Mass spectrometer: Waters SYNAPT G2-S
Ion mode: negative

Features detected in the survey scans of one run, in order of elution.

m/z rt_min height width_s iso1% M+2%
254.918 0.40 3.6e2 9 - -
178.050 0.42 3.0e2 5 - -
191.019 0.42 2.9e2 8 - -
304.910 0.52 5.9e2 4 - -
228.969 0.56 1.9e3 4 - -
217.119 0.62 9.8e2 5 - -
145.098 0.62 9.7e2 5 - -
215.033 0.64 5.6e3 4 - -
112.985 0.64 2.9e3 4 - -
124.991 0.65 2.3e3 6 - -
217.030 0.65 1.4e3 5 - -
373.039 0.65 1.0e3 5 - -
300.040 0.67 4.8e3 4 - -
451.112 0.67 4.7e3 3 25 -
387.115 0.67 4.3e3 4 - -
665.216 0.67 4.2e3 4 - -
209.067 0.67 3.9e3 3 - -
711.222 0.67 3.0e3 3 - -
205.035 0.67 2.7e3 7 - -
182.013 0.67 1.9e3 3 - -
180.033 0.67 1.6e3 4 - -
835.284 0.67 1.5e3 7 - -
185.057 0.67 1.3e3 4 - -
391.102 0.67 1.3e3 4 - -
286.060 0.67 1.1e3 4 - -
262.057 0.67 1.1e3 6 - -
267.072 0.67 1.0e3 6 - -
220.083 0.67 1.0e3 4 - -
308.099 0.67 9.6e2 6 - -
171.041 0.67 9.2e2 5 - -
143.035 0.67 8.9e2 4 - -
190.018 0.67 6.1e2 5 - -
259.013 0.67 5.7e2 7 - -
258.057 0.67 5.0e2 4 - -
365.110 0.67 5.0e2 7 - -
253.094 0.67 4.9e2 4 - -
503.163 0.69 2.7e3 5 - -
144.030 0.69 2.1e3 5 - -
163.024 0.69 2.0e3 5 - -
147.030 0.69 2.0e3 4 - -
